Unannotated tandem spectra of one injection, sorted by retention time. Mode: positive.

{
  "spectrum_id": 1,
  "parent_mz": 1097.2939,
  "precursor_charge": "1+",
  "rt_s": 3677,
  "mz": [323.1356, 445.3116, 473.3560, 475.5770, 596.4514, 774.6793, 782.6443, 809.8271, 817.7334, 823.7371, 829.1251, 835.7494, 844.8346, 854.8892, 871.5952, 877.7778, 882.2273, 893.7123, 898.9003, 914.1086, 921.7606, 924.2405, 935.0016, 941.0261, 947.8264, 967.8477, 1010.4028, 1013.8118, 1038.0013, 1038.9465, 1041.7976, 1062.2448, 1080.0688, 1080.9808, 1082.0485, 1094.0297],
  "i": [11, 13, 9, 11, 10, 11, 9, 13, 10, 10, 21, 27, 12, 14, 10, 11, 10, 15, 10, 10, 11, 10, 9, 12, 10, 18, 9, 9, 49, 13, 17, 11, 100, 62, 18, 10]
}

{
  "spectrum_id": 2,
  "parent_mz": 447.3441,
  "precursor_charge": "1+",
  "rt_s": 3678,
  "mz": [99.1037, 141.0848, 148.9791, 289.0820, 307.1691, 431.1904],
  "i": [16, 75, 6, 100, 35, 5]
}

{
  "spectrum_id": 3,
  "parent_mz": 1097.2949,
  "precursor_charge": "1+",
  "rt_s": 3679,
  "mz": [443.3037, 446.1689, 447.2766, 610.6926, 643.7358, 691.7407, 709.7739, 771.5924, 772.5145, 774.4528, 782.7836, 791.8789, 810.8722, 820.1183, 835.7776, 843.7151, 926.1284, 936.5719, 948.9685, 987.7646, 993.9800, 1035.0690, 1036.4651, 1037.5537, 1038.4238, 1041.0031, 1051.9321, 1055.2894, 1061.4048, 1062.4218, 1064.9670, 1066.0620, 1068.7220, 1078.9159, 1080.0472, 1088.7201],
  "i": [18, 18, 17, 16, 15, 16, 16, 20, 31, 15, 25, 20, 33, 17, 100, 16, 15, 15, 16, 15, 18, 29, 34, 33, 25, 27, 22, 16, 60, 15, 16, 15, 21, 79, 53, 31]
}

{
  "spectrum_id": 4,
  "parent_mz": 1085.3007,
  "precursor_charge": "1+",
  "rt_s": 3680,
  "mz": [267.9576, 325.0311, 341.2618, 342.0196, 355.1581, 356.1646, 371.1693, 372.4532, 429.2242, 430.3297, 433.3038, 441.3938, 445.2195, 446.3527, 459.3995, 461.4089, 504.2879, 533.5297, 598.7133, 599.6158, 601.6009, 603.8282, 605.6621, 613.5305, 628.8827, 813.9517, 836.0217, 837.6167, 941.8749, 968.1379, 1027.0774, 1040.2474, 1048.9899, 1055.7981, 1067.0739, 1067.8357],
  "i": [23, 22, 31, 27, 48, 19, 100, 20, 29, 16, 23, 27, 31, 21, 36, 20, 25, 15, 15, 26, 16, 86, 32, 16, 18, 16, 18, 16, 16, 28, 23, 27, 17, 21, 49, 47]
}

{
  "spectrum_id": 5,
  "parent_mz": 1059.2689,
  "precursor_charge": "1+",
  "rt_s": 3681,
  "mz": [267.0225, 267.9937, 269.0422, 280.9603, 282.0746, 283.0356, 326.0741, 327.9968, 341.0450, 342.0742, 343.0156, 355.0533, 356.0491, 357.0936, 358.0616, 371.1393, 372.1331, 373.0971, 429.2512, 430.1130, 431.1655, 432.1383, 433.2480, 445.2088, 446.1699, 447.1119, 448.1873, 461.3922, 463.3149, 505.2524, 575.6665, 577.5694, 603.5803, 995.9554, 1041.0472, 1041.8387],
  "i": [24, 22, 14, 34, 26, 15, 16, 24, 40, 31, 20, 72, 64, 45, 19, 42, 42, 34, 14, 58, 37, 13, 52, 35, 47, 40, 25, 29, 17, 13, 71, 100, 67, 14, 36, 33]
}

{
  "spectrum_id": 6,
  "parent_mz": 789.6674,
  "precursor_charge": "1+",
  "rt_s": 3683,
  "mz": [184.0205, 185.0265, 186.0822, 771.7056],
  "i": [100, 19, 4, 12]
}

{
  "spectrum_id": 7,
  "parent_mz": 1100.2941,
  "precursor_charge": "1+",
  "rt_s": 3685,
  "mz": [281.1600, 391.9106, 418.3418, 449.0368, 477.5569, 494.3244, 656.8442, 692.8080, 703.8840, 746.7590, 749.6240, 777.7117, 843.6411, 857.0042, 881.0171, 894.6256, 895.9594, 940.4354, 946.8104, 974.8397, 986.0162, 992.0000, 1012.3152, 1040.3406, 1042.7457, 1046.6235, 1055.2062, 1056.4047, 1063.9924, 1065.0222, 1067.3141, 1067.9541, 1070.6602, 1082.0231, 1083.0477, 1085.4204],
  "i": [14, 14, 21, 18, 13, 16, 18, 16, 17, 13, 13, 21, 12, 15, 16, 30, 16, 20, 19, 17, 19, 31, 13, 34, 22, 12, 37, 30, 15, 14, 15, 13, 13, 100, 67, 20]
}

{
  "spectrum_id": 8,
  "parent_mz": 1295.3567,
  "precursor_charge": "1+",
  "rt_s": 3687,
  "mz": [342.3405, 355.1905, 371.2086, 372.0112, 416.0880, 429.1721, 430.1695, 505.1959, 531.3600, 770.3762, 835.8174, 1021.7561, 1038.8060, 1065.8903, 1185.9386, 1245.6663, 1261.2007, 1278.3112, 1279.2555],
  "i": [17, 23, 10, 7, 12, 28, 19, 27, 11, 18, 5, 15, 19, 7, 10, 5, 100, 12, 6]
}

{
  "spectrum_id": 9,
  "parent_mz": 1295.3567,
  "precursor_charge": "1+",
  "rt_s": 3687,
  "mz": [295.0212, 341.3703, 355.2481, 369.2218, 429.0980, 503.4245, 663.6831, 1235.1420, 1259.8361, 1260.5142],
  "i": [6, 23, 12, 5, 6, 5, 8, 21, 14, 100]
}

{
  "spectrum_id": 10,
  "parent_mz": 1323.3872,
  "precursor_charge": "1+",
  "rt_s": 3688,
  "mz": [281.0019, 282.0647, 295.0473, 324.9719, 326.1804, 327.1770, 340.9956, 342.0561, 343.0608, 355.0802, 356.2265, 357.1486, 359.2044, 372.3069, 372.9990, 429.1745, 430.1197, 431.1534, 445.1256, 447.7384, 503.5022, 504.1638, 505.2878, 506.3375, 577.2467, 725.9924, 875.9132, 891.2002, 958.2067, 1022.3018, 1023.3967, 1121.0044, 1261.3749, 1262.2982, 1279.4708, 1292.1420],
  "i": [22, 21, 18, 16, 13, 13, 79, 53, 7, 66, 28, 18, 6, 9, 12, 59, 16, 49, 18, 5, 10, 26, 13, 16, 20, 6, 15, 7, 17, 12, 8, 30, 100, 5, 7, 10]
}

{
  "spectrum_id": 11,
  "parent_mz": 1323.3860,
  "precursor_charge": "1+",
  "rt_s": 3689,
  "mz": [281.1416, 282.0985, 299.1734, 322.8559, 325.1202, 325.7454, 340.9599, 342.3519, 355.0633, 356.0392, 371.1762, 429.1196, 430.1948, 445.1265, 503.1370, 504.1028, 519.4724, 594.3496, 634.8156, 1258.8463, 1259.8213, 1260.6178],
  "i": [12, 31, 24, 10, 5, 18, 24, 7, 40, 27, 25, 100, 46, 16, 34, 80, 8, 13, 22, 37, 59, 29]
}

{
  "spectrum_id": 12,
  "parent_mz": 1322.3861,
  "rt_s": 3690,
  "mz": [281.0192, 325.0356, 341.0947, 355.0549, 358.9170, 369.1183, 371.1667, 415.1391, 429.1708, 445.2315, 503.1373, 614.7090, 615.7974, 632.7468, 813.8984, 956.7875, 1021.3867, 1242.4827, 1243.2804, 1257.8230, 1259.1969, 1304.2931],
  "i": [9, 21, 17, 90, 5, 5, 7, 14, 100, 11, 67, 5, 16, 12, 16, 10, 5, 8, 7, 27, 68, 7]
}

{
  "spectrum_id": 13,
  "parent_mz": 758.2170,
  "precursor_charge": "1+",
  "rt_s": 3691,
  "mz": [146.9810, 147.0649, 149.0441, 167.0545, 184.0723, 221.0832, 223.0625, 225.0417, 239.0936, 281.0497, 285.0081, 299.0603, 326.9638, 341.0162, 344.9746, 355.0681, 359.0268, 415.0346, 429.0867, 475.0010],
  "i": [5, 4, 67, 14, 74, 41, 4, 32, 20, 77, 17, 100, 6, 49, 20, 43, 74, 55, 16, 6]
}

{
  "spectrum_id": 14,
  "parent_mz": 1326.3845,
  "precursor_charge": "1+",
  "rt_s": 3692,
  "mz": [281.1299, 282.0308, 282.9407, 295.1402, 297.2019, 325.2054, 325.9796, 327.3575, 328.1168, 341.0242, 343.3710, 355.0204, 356.0663, 357.0344, 372.2962, 414.9542, 417.1292, 429.0812, 430.1326, 431.0786, 432.2111, 433.2856, 505.1244, 506.2540, 552.4977, 581.3923, 951.1847, 1020.1766, 1110.3914, 1261.6912, 1262.8842, 1263.5212],
  "i": [10, 6, 12, 5, 7, 8, 6, 12, 9, 19, 7, 42, 20, 22, 22, 5, 5, 16, 6, 14, 13, 8, 16, 5, 13, 12, 8, 4, 12, 27, 13, 100]
}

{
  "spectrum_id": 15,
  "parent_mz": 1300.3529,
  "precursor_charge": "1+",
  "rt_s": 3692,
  "mz": [106.0956, 145.8900, 313.9865, 448.7793, 501.1636, 540.3530, 630.5922, 677.4780, 788.6808, 827.5626, 868.7534, 1003.3989, 1176.9825, 1204.1189, 1297.2072],
  "i": [24, 23, 27, 28, 29, 27, 28, 24, 26, 30, 23, 29, 32, 33, 100]
}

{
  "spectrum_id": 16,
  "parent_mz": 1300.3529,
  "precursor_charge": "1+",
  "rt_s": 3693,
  "mz": [1265.2792],
  "i": [100]
}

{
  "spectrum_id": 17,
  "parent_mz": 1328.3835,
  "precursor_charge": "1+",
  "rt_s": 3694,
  "mz": [283.1291, 355.1467, 356.1140, 357.3449, 359.2665, 374.1917, 417.2061, 429.2585, 431.3303, 433.2565, 449.4211, 504.2263, 505.1644, 506.1517, 577.4254, 579.1896, 653.2733, 711.6370, 713.3154, 751.7041, 835.9570, 973.8650, 1064.8928, 1104.7400, 1211.3219, 1228.0452, 1237.2325, 1251.5891, 1263.5179, 1265.1488, 1284.1718, 1328.3837],
  "i": [25, 15, 13, 9, 5, 13, 13, 33, 71, 10, 4, 8, 19, 10, 10, 8, 10, 22, 15, 15, 13, 5, 7, 18, 14, 17, 12, 12, 16, 100, 21, 21]
}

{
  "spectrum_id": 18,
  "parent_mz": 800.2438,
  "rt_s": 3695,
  "mz": [184.0173, 184.9490, 658.6821, 659.6403, 740.6309, 741.6641, 757.7000, 781.7589, 782.7202],
  "i": [100, 7, 8, 68, 11, 6, 6, 13, 9]
}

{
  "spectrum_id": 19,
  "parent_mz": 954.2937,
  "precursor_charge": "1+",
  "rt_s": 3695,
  "mz": [104.9082, 123.0926, 212.8463, 230.7527, 237.0777, 238.0782, 239.0749, 325.1636, 326.1360, 491.4208, 569.9551, 587.2825, 624.8909, 783.4518],
  "i": [5, 5, 6, 5, 100, 16, 20, 6, 6, 5, 5, 7, 5, 7]
}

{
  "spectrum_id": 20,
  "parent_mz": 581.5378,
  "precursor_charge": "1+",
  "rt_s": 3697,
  "mz": [123.1284, 124.0623, 125.0479, 137.0841, 138.0075, 139.1468, 151.0710, 152.1586, 165.2025, 166.1359, 221.2160, 222.1870, 239.1757, 240.1792, 241.1316, 249.2578, 250.2256, 251.3060, 267.2289, 268.2153, 269.2277, 297.2804, 313.3548, 525.2701, 563.5236],
  "i": [16, 9, 7, 19, 12, 5, 11, 9, 12, 8, 9, 8, 100, 98, 22, 12, 18, 5, 74, 93, 27, 6, 5, 6, 9]
}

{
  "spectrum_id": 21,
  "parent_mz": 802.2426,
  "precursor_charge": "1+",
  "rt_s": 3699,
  "mz": [184.0168, 185.0538, 639.7062, 660.6477, 661.7048, 742.6799, 743.6036, 759.6538, 783.8346, 784.8169],
  "i": [100, 7, 4, 44, 25, 6, 5, 46, 15, 9]
}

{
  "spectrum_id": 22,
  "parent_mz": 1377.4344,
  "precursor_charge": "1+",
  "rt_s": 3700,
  "mz": [819.8901, 1011.7742, 1063.9607, 1181.9626, 1359.4156],
  "i": [24, 48, 100, 22, 50]
}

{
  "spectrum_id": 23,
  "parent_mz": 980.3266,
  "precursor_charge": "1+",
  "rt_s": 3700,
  "mz": [503.1458, 835.7949, 836.8280, 904.4264, 917.9113, 921.2928, 922.3619, 923.0320, 945.8280, 951.7981, 953.1519, 963.0222, 964.0062],
  "i": [5, 100, 8, 15, 4, 8, 8, 5, 7, 7, 4, 11, 26]
}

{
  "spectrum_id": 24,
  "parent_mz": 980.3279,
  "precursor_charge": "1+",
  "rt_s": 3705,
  "mz": [265.0482, 281.0050, 403.4488, 429.1500, 503.1901, 573.6359, 599.6494, 600.9417, 685.8104, 695.5505, 696.5526, 706.9044, 718.2775, 723.7400, 747.7017, 755.7578, 776.0463, 789.6007, 797.6851, 833.9749, 834.8051, 835.7533, 836.8264, 837.7521, 844.0240, 856.9775, 896.1222, 903.2534, 911.0592, 920.7119, 921.8234, 923.8317, 937.2819, 948.8916, 961.9186, 962.9968],
  "i": [11, 42, 29, 38, 11, 14, 28, 25, 10, 12, 15, 10, 13, 18, 11, 12, 12, 12, 13, 19, 16, 18, 20, 18, 16, 20, 15, 29, 13, 77, 41, 10, 16, 14, 81, 100]
}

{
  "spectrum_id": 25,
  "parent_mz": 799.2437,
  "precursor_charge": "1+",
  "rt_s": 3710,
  "mz": [184.0048, 615.6229, 616.6963, 618.7579, 657.6858, 658.6293, 739.5764, 740.6400, 755.5166, 780.8271, 781.7207],
  "i": [100, 5, 6, 5, 27, 12, 38, 13, 11, 4, 23]
}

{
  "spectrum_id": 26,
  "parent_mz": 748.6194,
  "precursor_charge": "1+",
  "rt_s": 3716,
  "mz": [184.0452, 185.0536, 364.2495, 385.2802, 607.6479, 730.6770],
  "i": [100, 4, 20, 8, 16, 7]
}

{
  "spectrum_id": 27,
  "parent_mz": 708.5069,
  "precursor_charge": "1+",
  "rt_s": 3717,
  "mz": [184.0721, 185.0756, 439.2012, 495.2633, 551.3253, 607.3876],
  "i": [18, 5, 19, 100, 53, 10]
}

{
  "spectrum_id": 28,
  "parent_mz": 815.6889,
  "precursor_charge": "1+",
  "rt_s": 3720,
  "mz": [184.0451, 184.9907, 796.7817, 797.7693],
  "i": [100, 13, 7, 16]
}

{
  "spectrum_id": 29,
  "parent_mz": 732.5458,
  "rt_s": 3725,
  "mz": [184.0061, 364.2639, 369.3424, 392.3030, 393.3217, 420.3457, 435.3701, 591.6389, 599.5519, 714.6729, 715.6373],
  "i": [100, 30, 9, 11, 4, 15, 6, 20, 4, 13, 12]
}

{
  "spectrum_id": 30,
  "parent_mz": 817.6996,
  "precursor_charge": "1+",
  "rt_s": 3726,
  "mz": [183.9590, 184.9510, 185.9803, 758.6257, 798.7905, 799.7444],
  "i": [100, 24, 9, 5, 9, 16]
}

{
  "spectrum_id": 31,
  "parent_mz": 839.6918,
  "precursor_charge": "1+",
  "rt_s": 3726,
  "mz": [184.0114, 654.6242, 698.7023, 778.7469, 779.6848, 780.6696, 821.7933],
  "i": [24, 13, 8, 10, 100, 37, 7]
}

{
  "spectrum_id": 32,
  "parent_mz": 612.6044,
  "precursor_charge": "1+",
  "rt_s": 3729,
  "mz": [264.3164, 366.4017],
  "i": [100, 5]
}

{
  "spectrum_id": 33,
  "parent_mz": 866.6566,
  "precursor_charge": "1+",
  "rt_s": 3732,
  "mz": [183.9756, 681.6410, 784.7206, 807.6990, 808.6638, 848.8009],
  "i": [100, 29, 12, 5, 8, 7]
}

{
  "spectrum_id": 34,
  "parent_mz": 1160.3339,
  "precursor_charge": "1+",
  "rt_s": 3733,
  "mz": [266.9706, 281.0565, 324.9831, 341.0503, 355.0629, 356.0419, 371.1522, 372.1090, 429.0861, 430.1661, 445.1783, 446.0710, 503.1826, 504.1529, 577.3019, 578.1328, 741.2787, 756.4009, 1079.9806, 1096.2528, 1100.9563, 1101.9437, 1111.4872, 1112.3209, 1124.9823, 1126.3782, 1144.0725],
  "i": [9, 22, 4, 21, 37, 36, 7, 6, 62, 33, 5, 5, 11, 7, 5, 6, 5, 5, 5, 7, 4, 6, 27, 100, 8, 49, 11]
}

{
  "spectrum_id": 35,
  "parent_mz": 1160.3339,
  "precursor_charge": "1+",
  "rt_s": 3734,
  "mz": [265.0448, 267.0315, 281.0836, 325.0300, 341.0382, 355.0513, 371.1530, 429.0970, 445.2115, 503.2418, 519.3663, 577.3229, 651.2136, 835.9763, 1094.8337, 1097.0303, 1110.6982, 1111.3771, 1125.4132, 1142.0779, 1143.3207],
  "i": [5, 8, 24, 8, 22, 65, 9, 81, 10, 32, 6, 6, 6, 5, 4, 4, 35, 100, 41, 5, 5]
}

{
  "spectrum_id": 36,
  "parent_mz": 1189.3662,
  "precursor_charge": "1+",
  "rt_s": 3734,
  "mz": [267.0023, 281.0693, 282.2296, 283.0672, 295.1184, 325.0415, 327.0294, 341.0561, 341.9838, 343.1014, 355.0627, 356.0973, 357.0360, 371.1750, 415.1791, 429.1086, 430.1587, 431.0923, 445.2626, 446.1859, 447.1984, 503.1082, 504.2303, 505.1482, 519.4108, 578.4166, 595.1791, 775.5272, 851.4755, 1097.3544, 1112.0607, 1113.2991, 1127.2960, 1156.2172, 1171.8608, 1173.3408],
  "i": [9, 35, 10, 8, 6, 18, 11, 26, 18, 11, 98, 61, 40, 10, 9, 100, 62, 47, 23, 8, 18, 41, 33, 21, 7, 16, 7, 7, 14, 8, 8, 88, 79, 6, 11, 7]
}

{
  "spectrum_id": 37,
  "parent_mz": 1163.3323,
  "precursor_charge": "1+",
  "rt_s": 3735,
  "mz": [266.8893, 281.0824, 282.0074, 341.0616, 342.0413, 355.0623, 356.1582, 357.1030, 358.0289, 429.1555, 430.0909, 431.1172, 432.1482, 502.9004, 504.1902, 505.2242, 579.1809, 875.7493, 1097.7600, 1113.1458, 1114.3187, 1127.1926, 1128.4597, 1145.3236],
  "i": [5, 9, 5, 14, 8, 15, 19, 18, 4, 27, 22, 21, 14, 10, 10, 10, 4, 5, 6, 16, 100, 4, 40, 5]
}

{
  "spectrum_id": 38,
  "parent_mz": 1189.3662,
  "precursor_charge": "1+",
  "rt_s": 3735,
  "mz": [267.0513, 281.1002, 282.1986, 325.0790, 341.0257, 342.0218, 355.0959, 356.1011, 371.1751, 372.1279, 415.1793, 429.1134, 430.1237, 445.3036, 446.2712, 503.1953, 504.2226, 520.3058, 577.2679, 578.2606, 1057.9246, 1111.2030, 1112.3790, 1125.3151, 1126.4525, 1171.4844],
  "i": [13, 33, 5, 6, 34, 15, 89, 50, 21, 11, 7, 100, 75, 8, 10, 37, 19, 6, 9, 5, 5, 14, 38, 7, 22, 11]
}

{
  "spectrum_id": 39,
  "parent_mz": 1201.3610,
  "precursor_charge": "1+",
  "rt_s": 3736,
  "mz": [340.9878, 488.5304, 555.4163, 594.3422, 613.3763, 694.4097, 748.5278, 784.6230, 795.7184, 807.6461, 810.6227, 814.5996, 823.7804, 827.8435, 836.7681, 855.5645, 870.9423, 904.0242, 912.1122, 917.6205, 934.8317, 945.8964, 1051.7913, 1054.3137, 1072.8754, 1101.7983, 1108.2216, 1120.0385, 1126.9147, 1128.0074, 1139.1854, 1140.1249, 1142.1783, 1143.1187, 1144.9053, 1168.2762],
  "i": [59, 69, 68, 99, 40, 93, 42, 68, 43, 79, 100, 39, 52, 41, 36, 42, 41, 39, 56, 59, 38, 36, 41, 41, 49, 45, 66, 87, 80, 58, 43, 48, 51, 45, 57, 49]
}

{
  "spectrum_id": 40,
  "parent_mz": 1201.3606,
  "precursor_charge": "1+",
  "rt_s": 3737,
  "mz": [495.3969, 520.8350, 587.3544, 678.8272, 707.6221, 729.2056, 744.8317, 771.0300, 776.6995, 801.7153, 805.6028, 834.7947, 858.0048, 899.8632, 917.1906, 967.0531, 970.8917, 990.0371, 990.9816, 1006.8788, 1011.1003, 1013.9136, 1019.1732, 1044.8713, 1086.7770, 1101.9603, 1113.0439, 1126.8790, 1138.0648, 1141.0549, 1154.4916, 1157.9917, 1165.0620, 1166.2098, 1171.9537, 1183.0358],
  "i": [41, 37, 23, 57, 25, 27, 28, 27, 64, 38, 29, 62, 35, 31, 27, 77, 35, 50, 49, 91, 42, 51, 42, 68, 41, 79, 28, 72, 48, 69, 24, 100, 45, 28, 44, 81]
}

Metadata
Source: Mus musculus
Instrument: LTQ Orbitrap Velos Pro
Time: 4 days
Method: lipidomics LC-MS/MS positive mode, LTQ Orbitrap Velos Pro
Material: lung
Dataset: Mouse lung lipidomics response to a wild type infectious clone of H7N9 Influenza virus and mutants
Keywords: omics, lipidomics, H7N9
